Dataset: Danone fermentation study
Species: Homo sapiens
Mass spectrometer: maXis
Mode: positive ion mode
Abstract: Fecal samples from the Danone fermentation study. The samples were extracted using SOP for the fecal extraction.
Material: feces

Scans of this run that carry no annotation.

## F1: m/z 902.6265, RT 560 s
(99.0800,11), (117.0918,16), (175.1309,12), (215.1466,12), (233.1737,12), (273.1860,16), (447.2960,14), (505.3331,21), (563.3801,20), (621.4195,17), (679.4570,20), (737.5036,21), (795.5414,16), (899.1454,15), (899.6396,14), (900.1481,180), (900.6492,201), (902.6262,999)

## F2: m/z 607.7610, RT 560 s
(81.0302,721), (99.0797,659), (117.0900,654), (157.1029,602), (244.1652,443), (247.8291,644), (267.1784,731), (302.2103,566), (305.8713,515), (306.2057,458), (389.2538,453), (447.2896,999), (496.8319,540), (505.3434,876), (564.3825,587), (605.4224,901), (605.4828,443), (607.7624,592)

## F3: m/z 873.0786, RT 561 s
(87.0437,144), (115.0773,37), (117.0920,29), (200.1226,27), (203.1276,35), (207.1253,35), (229.1457,28), (244.1665,50), (533.2551,52), (592.2684,33), (593.2761,101), (594.2841,27), (849.5751,69), (850.0685,49), (870.1014,347), (870.5992,358), (871.1076,162), (873.0812,999)

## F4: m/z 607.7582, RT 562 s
(115.0751,737), (117.0903,356), (157.1050,340), (215.1408,377), (247.8315,941), (248.1665,303), (267.1764,999), (273.1854,307), (313.2001,369), (331.2171,270), (380.2475,438), (389.2509,450), (409.2648,442), (447.2975,639), (503.3198,319), (505.3259,319), (563.3740,270), (602.7377,254)

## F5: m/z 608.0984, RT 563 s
(99.0817,578), (117.0894,680), (157.1260,449), (175.1330,393), (215.1436,559), (228.8184,375), (247.8291,726), (248.1641,624), (267.1764,578), (273.1904,999), (305.8723,430), (313.1944,671), (389.2540,647), (438.2857,416), (447.2899,476), (496.3241,495), (505.3393,934), (563.3746,611)

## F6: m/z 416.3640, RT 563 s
(80.9483,48), (101.0679,44), (118.8501,44), (123.0803,126), (123.1166,59), (150.0704,63), (151.0462,54), (151.0763,731), (151.1515,59), (153.0761,46), (190.9056,48), (191.1081,182), (205.1309,54), (208.9061,46), (295.0683,46), (373.3094,61), (414.1660,65), (416.3668,999)

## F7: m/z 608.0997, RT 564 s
(81.0316,576), (87.0434,435), (117.0920,821), (157.1023,527), (175.1329,999), (247.8299,570), (267.1744,392), (273.1890,576), (286.8520,417), (380.2434,527), (389.2493,545), (447.2829,748), (448.3038,539), (456.3214,447), (467.3130,478), (505.3371,613), (563.3810,827), (605.4025,650)

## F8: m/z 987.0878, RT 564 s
(820.5132,42), (901.6160,71), (902.1115,36), (902.5458,50), (902.6238,999), (902.9536,30), (903.1251,878), (903.6287,645), (904.0756,42), (904.1311,283), (904.4144,28), (904.6300,65), (905.1773,29), (982.6403,43), (983.5669,36), (983.7543,33), (984.6434,28), (985.5794,35)

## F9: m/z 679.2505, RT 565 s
(175.1328,22), (193.1200,14), (243.0995,15), (337.1031,418), (338.1031,96), (339.1100,16), (365.1366,999), (366.1392,180), (367.1423,46), (391.2466,19), (545.3046,14), (551.3433,15), (631.4037,20), (675.5156,27), (675.9577,14), (676.5057,21), (677.4094,162), (677.5231,51)

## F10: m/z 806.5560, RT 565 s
(81.0300,68), (117.0909,120), (147.0511,72), (157.1238,67), (201.1268,67), (233.1769,118), (235.1657,80), (244.1670,113), (337.0993,89), (531.3907,67), (642.2520,74), (802.6049,272), (802.7173,113), (802.9379,77), (803.5972,275), (804.0702,164), (804.5789,240), (806.5587,999)

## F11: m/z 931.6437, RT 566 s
(81.0293,57), (117.0924,95), (157.1233,41), (233.1716,66), (519.3284,38), (563.3778,40), (679.4509,37), (880.5776,64), (880.6354,80), (927.6456,82), (928.1352,43), (928.6758,90), (928.7233,55), (929.1708,191), (929.2380,39), (929.6010,42), (929.6768,184), (931.6454,999)

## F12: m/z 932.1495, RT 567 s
(101.0735,39), (117.0902,74), (175.1338,85), (291.2190,58), (305.8749,39), (505.3391,62), (545.3699,42), (563.3801,58), (844.5539,42), (911.6223,59), (928.1542,43), (928.6442,56), (929.1575,135), (929.6691,199), (930.1774,77), (930.5239,51), (930.6197,207), (932.1464,999)

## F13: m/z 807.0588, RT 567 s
(87.0427,77), (101.0956,60), (157.1262,64), (215.1622,98), (234.1770,73), (337.1127,64), (534.2791,72), (549.2722,62), (621.4118,62), (802.7281,77), (803.6041,127), (804.0869,135), (804.5787,362), (804.8372,62), (805.0869,362), (805.4256,64), (805.5294,268), (807.0521,999)

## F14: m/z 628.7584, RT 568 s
(81.0329,43), (117.0909,69), (175.1320,80), (186.1238,56), (190.8999,41), (247.8324,51), (267.1746,100), (273.1866,33), (302.2193,38), (371.2411,34), (389.2578,45), (447.2877,66), (563.3835,84), (590.3482,36), (601.9620,30), (621.4000,40), (626.4036,34), (628.7600,999)

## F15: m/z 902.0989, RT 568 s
(87.0438,144), (117.0907,34), (175.1318,28), (282.2035,24), (737.5020,53), (795.5503,23), (853.5835,23), (878.5952,93), (879.0967,67), (879.5948,71), (880.0948,44), (897.9486,25), (898.9577,46), (899.1208,311), (899.6246,277), (899.9359,31), (900.1261,206), (902.0988,999)

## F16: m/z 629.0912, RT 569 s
(81.0320,40), (87.0443,26), (99.0816,32), (117.0907,89), (175.1320,49), (186.1242,87), (228.8138,23), (248.1620,26), (266.8259,29), (267.1782,38), (273.1817,40), (302.2076,26), (302.7104,33), (331.2046,24), (447.3017,25), (467.8071,28), (505.3283,46), (629.0966,999)

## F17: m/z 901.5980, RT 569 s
(87.0444,133), (99.0797,20), (117.0887,16), (175.1313,22), (203.1258,24), (841.5887,15), (841.9258,19), (878.5961,76), (879.0964,47), (879.6088,22), (897.6350,24), (897.6639,17), (898.6647,23), (898.9370,38), (899.1226,318), (899.6218,247), (899.9524,29), (901.6006,999)

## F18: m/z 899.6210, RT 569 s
(87.0442,698), (99.0802,83), (108.0878,69), (117.0937,97), (175.1331,89), (203.1286,121), (258.1662,75), (341.1883,79), (735.4875,81), (737.5062,86), (878.5999,404), (879.0994,230), (879.5878,273), (880.1030,79), (896.6605,149), (897.1500,68), (897.6568,152), (899.6193,999)

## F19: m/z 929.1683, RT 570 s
(99.0799,122), (101.0975,101), (117.0902,237), (175.1348,235), (233.1753,165), (447.2962,189), (563.3862,151), (621.4203,169), (679.4589,109), (680.4543,99), (737.5061,149), (795.5416,165), (796.5596,113), (853.5897,127), (911.6339,175), (926.6989,97), (927.1846,132), (929.1713,999)

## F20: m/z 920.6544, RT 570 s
(99.0819,349), (115.0747,275), (117.0912,999), (175.1318,600), (215.1438,384), (233.1758,373), (244.1651,302), (273.1894,543), (302.2095,419), (389.2521,301), (621.4205,507), (677.9679,298), (737.5018,263), (789.9866,285), (853.5916,318), (916.6202,595), (917.1188,500), (918.1337,299)

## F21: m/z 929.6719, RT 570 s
(99.0802,91), (117.0919,120), (159.1392,89), (175.1315,110), (233.1730,95), (389.2477,130), (447.2897,122), (505.3331,144), (563.3742,185), (621.4172,252), (679.4606,145), (737.5068,160), (795.5483,225), (853.5879,158), (911.6319,103), (927.1868,92), (928.1523,102), (929.6708,999)

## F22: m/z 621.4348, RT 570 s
(81.0313,547), (99.0799,385), (117.0919,460), (175.1323,316), (247.8247,284), (267.1768,571), (302.2097,361), (313.2032,266), (389.2488,308), (409.7685,279), (438.2916,319), (447.2876,271), (467.3119,404), (496.3255,306), (505.3278,271), (618.7426,292), (619.3758,999), (619.4443,292)

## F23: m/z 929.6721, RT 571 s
(117.0911,226), (233.1756,124), (447.2926,124), (505.3342,140), (563.3807,271), (621.4205,275), (622.4146,92), (679.4625,246), (737.4998,308), (738.5095,144), (795.5425,136), (796.5484,98), (853.5933,154), (911.6198,121), (927.1967,95), (927.6854,121), (928.1608,124), (929.6774,999)

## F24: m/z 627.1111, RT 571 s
(117.0909,735), (157.1021,372), (175.1306,695), (186.1240,627), (247.8271,867), (267.1758,643), (273.1847,468), (286.8578,471), (302.7108,460), (317.1718,388), (371.2409,431), (380.2467,400), (447.2957,464), (496.3281,444), (505.3333,999), (525.3484,412), (563.3839,519), (621.4205,507)

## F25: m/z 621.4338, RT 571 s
(99.0799,609), (117.0895,510), (215.1498,407), (228.8164,287), (233.1736,465), (244.1621,277), (247.8291,350), (267.1782,251), (331.2280,255), (380.2411,321), (409.2679,229), (437.7944,233), (447.2910,685), (496.3274,340), (563.3748,348), (618.7408,330), (619.0789,321), (619.3685,999)

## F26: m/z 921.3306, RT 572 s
(99.0993,543), (101.1147,515), (117.1128,999), (175.1656,724), (215.1860,525), (233.2183,555), (244.2133,432), (273.2382,708), (302.2650,621), (331.2899,324), (360.3171,318), (447.3851,353), (505.4346,383), (563.4887,380), (621.5351,452), (679.5892,467), (737.6417,373), (917.3033,501)

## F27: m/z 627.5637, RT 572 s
(117.1132,763), (175.1662,501), (186.1624,695), (233.2179,708), (244.2128,582), (247.8803,999), (267.2259,562), (325.2785,569), (389.3279,886), (438.3723,530), (438.8653,417), (447.3829,912), (448.3766,446), (505.4308,989), (554.4774,398), (563.4752,582), (621.5343,699), (627.5594,491)

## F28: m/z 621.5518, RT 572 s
(115.0945,524), (117.1128,725), (157.1517,620), (175.1691,676), (215.1840,521), (244.2118,862), (247.8791,577), (248.2143,571), (267.2271,579), (273.2351,676), (302.2608,498), (389.3218,749), (409.3475,603), (438.3733,798), (447.3839,824), (505.4313,696), (563.4869,492), (619.4860,999)

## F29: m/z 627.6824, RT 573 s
(99.1175,312), (117.1353,579), (186.1968,498), (215.2271,385), (244.2567,371), (247.9222,425), (248.2587,300), (267.2800,999), (273.2901,308), (305.9877,284), (409.4202,378), (438.4501,423), (447.4639,290), (467.4838,307), (505.5268,336), (563.5889,315), (621.6550,300), (627.6823,323)

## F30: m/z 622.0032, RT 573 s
(99.1173,377), (117.1351,801), (175.1976,402), (215.2287,531), (233.2623,330), (244.2574,415), (247.9264,700), (267.2777,633), (273.2895,464), (302.3217,355), (380.3864,424), (389.3982,645), (409.4237,341), (438.4539,448), (447.4607,807), (563.5939,325), (619.6014,999), (619.6487,373)

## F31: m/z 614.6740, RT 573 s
(81.0622,301), (87.0763,360), (99.1185,305), (101.1335,261), (108.1279,423), (115.1172,336), (117.1344,999), (137.1582,505), (166.1897,433), (175.1973,773), (195.8766,230), (215.2273,301), (233.2614,370), (244.2586,376), (273.2972,299), (447.4560,299), (505.5244,350), (611.6191,275)

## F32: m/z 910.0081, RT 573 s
(87.0768,568), (99.1176,441), (101.1342,383), (108.1260,485), (115.1184,361), (117.1351,540), (137.1578,260), (157.1831,195), (166.1920,236), (175.1990,999), (215.2455,266), (233.2628,522), (233.7636,218), (262.2967,604), (291.3317,332), (320.3595,320), (349.3839,175), (541.5969,181)

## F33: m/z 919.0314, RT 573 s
(99.1171,369), (117.1347,999), (175.1993,664), (215.2276,587), (233.2620,511), (244.2577,543), (273.2888,352), (302.3208,600), (331.3527,414), (389.4034,436), (447.4659,423), (563.5903,476), (621.6531,548), (679.7217,585), (737.7808,492), (795.8464,430), (916.9650,476), (917.4694,559)

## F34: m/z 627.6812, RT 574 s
(99.1183,404), (117.1355,679), (157.1799,381), (175.1971,381), (186.1958,644), (215.2285,476), (247.9223,999), (267.2779,476), (273.2917,393), (389.3976,384), (409.4190,402), (438.4559,728), (447.4596,452), (467.4856,383), (505.5228,479), (563.5869,371), (621.6542,668), (627.6865,498)

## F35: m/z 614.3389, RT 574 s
(81.0610,451), (99.1167,672), (108.1262,824), (115.1189,370), (117.1354,999), (137.1593,787), (157.1825,356), (166.1926,508), (175.1979,792), (186.1925,597), (195.8787,448), (206.2167,327), (215.2348,327), (233.2630,431), (389.3933,396), (447.4603,720), (505.5289,313), (612.1190,319)

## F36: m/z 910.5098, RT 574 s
(99.1178,310), (101.1334,455), (108.1276,220), (115.1178,355), (117.1347,999), (137.1589,234), (157.1820,382), (159.1983,203), (175.1988,679), (204.2334,533), (224.2482,162), (231.2463,261), (233.2621,732), (262.2956,433), (262.7919,256), (291.3319,847), (349.3949,220), (407.4514,248)

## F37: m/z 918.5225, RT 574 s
(117.1353,999), (157.1822,626), (175.1993,814), (186.1943,612), (215.2280,506), (233.2646,574), (244.2591,903), (273.2903,693), (331.3517,574), (389.4003,561), (447.4651,784), (505.5355,490), (563.5933,537), (621.6530,580), (679.7186,701), (737.7811,574), (795.8480,625), (916.9716,738)

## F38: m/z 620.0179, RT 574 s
(81.0610,527), (99.1180,448), (117.1347,999), (175.1993,741), (186.1920,535), (215.2268,469), (247.9213,438), (267.2815,878), (286.9767,519), (380.3902,477), (389.3976,812), (409.4194,585), (438.4574,725), (438.9627,466), (447.4676,830), (467.4810,440), (496.5189,469), (505.5286,472)

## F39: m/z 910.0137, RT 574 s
(87.0774,517), (99.1175,412), (101.1340,585), (108.1267,282), (115.1174,519), (117.1363,999), (157.1823,400), (159.1955,271), (175.1987,920), (195.2204,205), (204.2318,222), (233.2630,556), (262.2932,466), (262.7986,285), (291.3269,497), (320.3642,208), (349.3883,303), (378.4299,225)

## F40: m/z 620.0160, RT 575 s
(81.0612,516), (117.1353,664), (175.1963,292), (186.1940,426), (215.2248,292), (233.2638,372), (244.2595,629), (247.9224,999), (371.3776,303), (389.3990,548), (409.4259,356), (409.9265,292), (438.4550,451), (447.4623,525), (467.4876,511), (496.5234,307), (505.5231,373), (563.5885,393)

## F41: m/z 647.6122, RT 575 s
(131.1206,22), (191.0808,30), (239.8895,29), (254.2721,22), (255.0578,32), (312.3137,35), (319.2864,22), (337.2319,999), (338.2390,109), (339.3983,22), (366.2754,35), (481.4279,24), (629.3358,35), (644.0121,30), (644.6923,49), (645.7101,28), (645.7603,48), (647.6131,456)

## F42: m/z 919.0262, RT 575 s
(117.1347,999), (175.1997,666), (215.2285,523), (233.2638,513), (244.2592,490), (273.2908,665), (302.3204,430), (331.3524,515), (389.4000,479), (447.4624,442), (505.5300,484), (563.5887,524), (621.6581,666), (679.7193,581), (737.7849,588), (853.9092,412), (916.9736,419), (917.4760,488)

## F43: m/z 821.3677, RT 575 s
(81.0635,83), (117.1348,95), (157.1824,99), (206.2234,77), (337.2336,105), (417.4218,54), (751.1222,54), (764.4757,196), (764.8199,310), (765.1476,106), (765.1936,74), (797.8517,229), (798.8520,101), (817.9556,109), (818.3815,379), (818.8965,327), (819.3966,174), (821.3656,999)

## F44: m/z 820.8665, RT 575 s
(99.1139,56), (115.1195,53), (117.1340,138), (157.1815,121), (337.2350,73), (764.4819,161), (764.8196,142), (765.1530,177), (797.8569,67), (798.3574,58), (799.8602,59), (816.8458,54), (816.9056,62), (817.9145,76), (818.3842,356), (818.8841,394), (819.2041,69), (820.8647,999)

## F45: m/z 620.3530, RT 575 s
(81.0627,486), (99.1184,622), (117.1344,911), (175.2016,587), (186.1940,468), (215.2273,545), (247.9234,741), (248.2577,524), (267.2782,513), (273.2944,531), (302.3282,412), (331.3383,502), (380.3951,409), (389.3946,521), (409.4245,670), (438.4586,643), (447.4638,999), (467.4904,534)

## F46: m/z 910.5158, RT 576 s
(87.0769,280), (99.1200,421), (101.1318,555), (108.1259,410), (115.1185,696), (117.1354,999), (137.1596,220), (157.1805,735), (159.1962,460), (166.1956,246), (175.1996,693), (195.2212,209), (204.2327,345), (233.2642,693), (233.7672,217), (262.3004,468), (291.3302,419), (349.3887,248)

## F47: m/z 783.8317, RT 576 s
(81.0609,86), (87.0751,149), (117.1343,67), (447.4655,75), (467.4819,142), (505.5402,66), (679.7200,68), (726.0909,72), (737.7789,82), (764.8187,81), (779.8162,122), (780.8044,65), (780.8646,77), (781.4973,203), (781.8303,164), (781.8948,77), (782.1713,173), (783.8323,999)

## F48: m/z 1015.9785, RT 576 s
(175.1945,26), (365.2828,39), (930.9895,73), (931.4808,103), (931.5551,31), (932.0045,999), (932.2131,34), (932.3794,33), (932.5017,838), (933.0090,456), (933.5085,247), (934.0078,56), (1011.5406,61), (1011.9711,33), (1012.0468,90), (1012.9726,26), (1013.0595,40), (1013.1264,31)

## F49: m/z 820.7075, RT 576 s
(81.0470,51), (99.0987,55), (157.1511,110), (233.2221,43), (337.1685,104), (764.3353,125), (764.6757,159), (765.0055,138), (765.3450,65), (797.7057,64), (798.2026,51), (799.2004,43), (816.7210,56), (817.2355,58), (817.7690,78), (818.2355,267), (818.7359,244), (820.7108,999)

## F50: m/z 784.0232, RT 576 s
(87.0593,151), (99.1000,79), (101.1148,115), (200.1593,73), (267.2260,78), (337.1687,100), (389.3346,90), (403.3501,67), (467.3915,65), (563.4844,103), (621.5465,113), (622.5400,65), (780.7033,123), (781.3488,299), (781.7149,187), (782.0252,348), (782.3687,298), (784.0212,999)

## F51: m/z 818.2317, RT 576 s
(87.0601,463), (117.1144,221), (157.1482,315), (175.1633,253), (337.1637,355), (764.3326,558), (765.0013,326), (765.3322,177), (797.7082,326), (798.2084,228), (814.6924,977), (815.1934,901), (815.7023,680), (815.7615,467), (816.1503,195), (816.2095,449), (816.7250,590), (818.2237,999)

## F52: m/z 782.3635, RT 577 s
(81.0457,214), (87.0605,312), (99.0987,333), (117.1140,318), (186.1596,205), (233.2160,226), (293.2579,189), (418.3651,208), (496.9311,345), (591.4808,195), (776.3494,180), (777.6925,220), (779.0804,177), (779.6821,641), (780.0426,278), (780.6531,253), (780.7319,229), (782.3623,999)

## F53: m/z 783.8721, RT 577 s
(81.0302,59), (87.0429,98), (101.0753,55), (117.0893,65), (233.1785,67), (235.1608,55), (291.2164,54), (331.2097,53), (445.2288,69), (496.8292,82), (583.3928,53), (780.5581,71), (781.1957,124), (781.5339,169), (781.6007,72), (781.8843,348), (782.2184,437), (783.8701,999)

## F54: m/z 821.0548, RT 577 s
(87.0438,47), (99.0789,124), (117.0928,50), (206.1390,80), (337.1046,165), (764.1951,124), (764.5142,69), (764.8563,80), (765.1897,60), (768.5253,64), (797.5605,53), (798.0654,128), (798.5719,70), (817.6184,53), (818.0827,180), (818.5817,325), (819.0853,137), (821.0602,999)

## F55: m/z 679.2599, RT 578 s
(99.0805,14), (142.9374,41), (261.2696,15), (337.1048,443), (338.1088,65), (365.1365,999), (366.1382,233), (367.1454,38), (511.2852,26), (631.3886,17), (663.4603,18), (675.4527,13), (675.8976,17), (675.9498,37), (677.3301,17), (677.4076,184), (677.4753,22), (677.5285,19)

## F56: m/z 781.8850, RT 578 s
(87.0450,383), (99.0813,260), (117.0882,292), (175.1322,246), (203.1305,211), (233.1748,285), (438.2908,237), (467.8191,224), (503.3255,234), (554.3898,224), (563.3889,282), (621.4185,260), (777.5340,276), (778.8615,204), (779.5208,399), (779.8927,260), (780.2290,367), (781.8835,999)

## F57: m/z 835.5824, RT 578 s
(81.0308,78), (99.0811,198), (101.0977,89), (117.0896,139), (157.1184,101), (175.1361,91), (337.1107,156), (400.2584,76), (427.2788,65), (467.3189,92), (737.4988,99), (783.2101,116), (783.5430,169), (783.8780,248), (784.2114,69), (833.1039,364), (833.6143,209), (835.5818,999)

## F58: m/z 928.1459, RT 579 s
(87.0446,254), (117.0921,113), (175.1344,82), (203.1289,82), (563.3767,81), (621.4131,107), (679.4592,110), (680.4586,77), (737.5083,128), (795.5483,84), (853.5878,94), (907.6232,183), (908.1155,110), (908.6236,137), (924.0217,80), (925.6697,186), (926.1697,180), (928.1434,999)

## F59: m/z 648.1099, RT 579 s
(81.0308,27), (101.0703,18), (115.0765,29), (117.0909,23), (247.8335,24), (248.1693,20), (254.9586,23), (267.1815,28), (337.1063,999), (338.1124,144), (438.2801,17), (507.3410,17), (601.3583,16), (621.4106,18), (645.4753,18), (645.5224,25), (646.4322,24), (648.1117,369)

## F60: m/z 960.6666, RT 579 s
(117.0929,57), (337.1048,64), (447.2904,45), (561.3661,40), (679.4621,37), (792.5931,62), (853.5817,36), (872.5392,54), (872.5754,49), (873.0752,33), (911.6431,52), (956.6572,34), (957.1772,53), (957.3282,33), (957.6606,133), (958.1902,159), (958.6919,270), (960.6674,999)

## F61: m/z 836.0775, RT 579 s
(81.0310,92), (99.0801,118), (101.0950,78), (157.1261,77), (286.8597,122), (337.1038,155), (371.2389,116), (525.3644,89), (526.3553,89), (612.4167,83), (783.1930,156), (783.5451,190), (783.8767,161), (784.2229,88), (833.1001,163), (833.5941,187), (834.1205,84), (836.0850,999)

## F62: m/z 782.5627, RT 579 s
(87.0430,839), (99.0806,722), (101.0966,489), (117.0928,871), (157.1231,409), (175.1339,568), (186.1259,500), (267.1799,372), (345.2248,451), (438.2836,351), (496.3269,521), (496.8317,404), (525.3500,382), (612.9219,382), (737.5082,457), (776.5504,367), (779.5073,659), (780.5808,999)

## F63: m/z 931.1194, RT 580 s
(87.0440,89), (175.1312,23), (203.1295,21), (447.2968,39), (505.3415,26), (533.3307,21), (621.4139,28), (679.4644,32), (907.6141,62), (908.1188,85), (908.6287,42), (926.6945,30), (927.1757,22), (927.6584,20), (928.1412,240), (928.6426,252), (929.1536,264), (931.1222,999)

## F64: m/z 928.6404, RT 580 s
(87.0446,660), (115.0736,118), (157.1201,110), (389.2497,142), (447.2909,128), (505.3345,207), (621.4161,204), (622.4242,122), (679.4605,112), (737.4982,109), (795.5522,116), (907.6152,458), (908.1156,443), (908.6172,349), (925.6614,207), (926.1703,123), (926.6824,154), (928.6486,999)

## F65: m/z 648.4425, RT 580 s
(81.0303,57), (255.1575,31), (273.1867,21), (331.2238,23), (337.0376,37), (337.1039,999), (338.1102,129), (339.1098,22), (389.2478,37), (438.7879,31), (447.2948,23), (621.4233,19), (628.7610,20), (641.4612,22), (645.4861,29), (646.4614,26), (646.7897,31), (648.4432,767)

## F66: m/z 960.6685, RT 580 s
(87.0428,31), (117.0907,46), (175.1374,29), (337.1038,49), (389.2478,23), (621.4241,30), (679.4717,35), (737.4993,25), (795.5502,29), (956.9741,23), (957.1683,40), (957.6780,74), (958.0054,27), (958.1910,103), (958.3469,26), (958.6135,33), (958.6850,189), (960.6639,999)

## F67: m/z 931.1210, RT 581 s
(87.0434,100), (117.0930,32), (203.1282,30), (316.2070,16), (679.4575,16), (737.5014,43), (879.0896,17), (907.6140,72), (908.1172,58), (908.6202,30), (909.1157,22), (909.6152,16), (927.6979,20), (928.1430,253), (928.6481,303), (929.1544,232), (929.5958,23), (931.1229,999)

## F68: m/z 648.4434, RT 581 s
(81.0321,34), (117.0920,87), (175.1319,32), (186.1246,36), (215.1438,32), (244.1693,37), (247.8309,46), (305.8704,54), (331.2363,32), (337.1049,968), (338.1068,222), (389.2542,51), (447.2888,38), (621.4254,62), (646.4308,52), (646.7952,40), (646.9339,41), (648.4442,999)

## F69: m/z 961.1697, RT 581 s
(117.0932,33), (175.1310,34), (233.1712,19), (563.3640,27), (621.4166,20), (679.4729,19), (795.5358,20), (796.5511,17), (853.5843,25), (956.9974,19), (957.2002,43), (957.6703,25), (958.1870,166), (958.5768,18), (958.6925,140), (959.1918,147), (959.6590,203), (961.1673,999)

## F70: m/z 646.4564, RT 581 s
(99.0797,111), (108.0846,78), (117.0882,82), (157.1007,70), (175.1337,110), (186.1250,121), (215.1465,75), (267.1729,91), (273.1844,143), (286.8640,97), (302.2076,76), (325.2201,106), (337.1056,999), (408.2567,99), (438.2859,80), (447.2996,82), (467.3099,69), (646.4612,107)

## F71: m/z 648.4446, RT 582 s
(81.0316,47), (117.0904,56), (157.1221,21), (175.1327,34), (186.1233,42), (233.1749,28), (247.8280,38), (267.1786,43), (286.8585,26), (337.1047,703), (338.1071,84), (380.2433,27), (389.2524,20), (447.2953,32), (467.3117,28), (563.3793,37), (646.7824,29), (648.4434,999)

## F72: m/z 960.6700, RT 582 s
(117.0914,26), (175.1302,21), (186.1284,15), (505.3372,28), (621.4144,25), (679.4600,18), (680.4603,26), (795.5603,27), (796.5485,12), (853.5718,12), (911.6257,13), (956.1993,14), (957.1835,18), (957.6870,40), (958.1874,127), (958.6147,13), (958.6898,137), (960.6667,999)

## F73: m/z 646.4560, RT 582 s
(81.0306,159), (99.0832,149), (115.0747,107), (117.0919,188), (157.1031,98), (157.1220,202), (175.1327,155), (186.1284,93), (305.8698,113), (331.2072,112), (337.1051,999), (389.2418,130), (447.2911,209), (467.3069,90), (505.3349,168), (563.3674,129), (608.4217,95), (621.4221,101)

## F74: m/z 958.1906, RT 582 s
(117.0901,164), (337.1060,170), (389.2644,109), (447.2900,117), (505.3340,161), (563.3765,270), (621.4079,166), (622.4222,131), (677.4483,161), (679.4661,254), (680.4620,109), (737.4983,134), (795.5734,178), (853.5894,126), (898.9344,112), (911.6332,131), (956.2119,162), (958.1885,999)
